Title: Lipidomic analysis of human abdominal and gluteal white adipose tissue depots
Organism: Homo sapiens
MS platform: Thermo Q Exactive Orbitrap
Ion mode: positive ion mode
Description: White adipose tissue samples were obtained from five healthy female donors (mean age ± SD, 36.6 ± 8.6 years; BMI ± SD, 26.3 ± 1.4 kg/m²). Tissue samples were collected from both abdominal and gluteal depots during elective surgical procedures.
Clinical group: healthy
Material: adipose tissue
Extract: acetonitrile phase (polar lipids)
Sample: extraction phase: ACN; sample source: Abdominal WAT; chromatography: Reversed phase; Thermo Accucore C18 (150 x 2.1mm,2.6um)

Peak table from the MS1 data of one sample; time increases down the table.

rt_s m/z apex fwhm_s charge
1896 752.792 1.7e5 252 -
1896 886.769 1.6e5 188 -
1896 954.757 1.2e5 194 -
1896 513.420 1.0e5 1016 -
1896 879.822 8.2e4 90 -
1896 335.257 8.2e4 281 -
1896 794.724 7.5e4 69 -
1896 773.276 7.2e4 69 -
1896 614.903 6.4e4 32 -
1896 269.137 6.1e4 34 -
1899 349.061 2.4e5 648 -
1899 455.314 1.6e5 626 -
1899 263.237 1.3e5 1769 -
1899 268.199 1.2e5 1271 -
1899 522.386 9.4e4 565 -
1899 810.752 8.1e4 276 -
1899 420.333 8.0e4 32 -
1899 356.289 7.1e4 64 -
1899 664.887 7.0e4 50 -
1899 408.917 6.1e4 19 -
1901 600.469 1.8e5 1085 -
1901 385.155 1.8e5 661 -
1901 288.956 1.0e5 419 -
1901 450.896 9.4e4 276 -
1901 413.238 6.0e4 98 -
1904 391.108 1.8e5 552 -
1907 422.882 5.9e5 281 -
1907 330.009 1.4e5 560 -
1907 557.864 9.6e4 244 -
1907 699.597 7.2e4 50 -
1907 1110.790 7.1e4 80 -
1907 627.236 6.8e4 29 -
1907 329.159 6.4e4 21 -
1907 642.533 6.3e4 53 -
1907 267.232 6.2e4 24 -
1909 820.780 1.4e5 223 -
1909 295.212 6.8e4 16 -
1909 436.859 6.0e4 19 -
1912 410.857 5.3e5 549 -
1912 354.895 3.8e5 329 -
1912 267.172 1.6e5 1180 -
1912 287.222 1.1e5 914 -
1912 251.163 9.7e4 642 -
1912 1022.745 9.0e4 167 -
1912 305.173 8.4e4 180 -
1912 532.900 8.2e4 85 -
1914 285.243 1.2e5 1296 -
1914 740.766 1.1e5 315 -
1917 309.205 2.4e5 1210 -
1917 429.262 1.9e5 315 -
1917 275.259 1.7e5 719 -
1917 401.218 1.2e5 711 -
1917 364.343 1.1e5 1256 -
1917 557.446 9.1e4 773 -
1917 855.742 7.9e4 42 -
1917 559.516 7.4e4 29 -
1917 432.281 7.0e4 130 -
1917 701.255 7.0e4 37 -
1920 312.363 6.4e5 1812 -
1920 614.820 3.5e5 281 -
1920 342.869 2.5e5 589 -
1920 469.330 2.5e5 626 -
1920 348.991 2.2e5 528 -
1920 818.782 2.0e5 217 -
1920 284.994 1.5e5 392 -
1920 311.257 1.3e5 1282 -
1920 337.235 1.0e5 1021 -
1920 615.487 9.3e4 122 -
1920 478.928 9.1e4 278 -
1920 333.300 9.1e4 1126 -
1920 696.579 7.8e4 59 -
1920 586.871 6.8e4 42 -
1920 437.346 6.7e4 37 -
1920 614.903 6.5e4 29 -
1920 688.522 6.5e4 40 -
1920 537.167 6.1e4 32 -
1920 297.206 5.9e4 32 -
1922 616.817 2.3e5 284 -
1922 488.957 1.5e5 249 -
1922 571.461 1.1e5 1213 -
1922 377.327 1.1e5 1215 -
1922 296.231 8.4e4 1059 -
1922 252.204 6.4e4 29 -
1922 500.396 6.0e4 21 -
1925 313.274 5.5e5 1529 -
1925 709.826 1.8e5 265 -
1925 546.916 6.9e4 66 -
1928 682.807 3.0e5 278 -
1928 659.288 1.8e5 345 -
1928 565.820 7.0e4 21 -
1930 546.832 4.3e5 329 -
1930 556.944 1.2e5 236 -
1930 420.969 1.0e5 281 -
1930 478.179 8.7e4 557 -
1930 585.529 7.4e4 80 -
1930 286.908 7.0e4 34 -
1930 638.310 6.1e4 69 -
1933 412.854 3.5e5 523 -
1933 261.077 1.9e5 350 -
1933 263.165 8.0e4 37 -
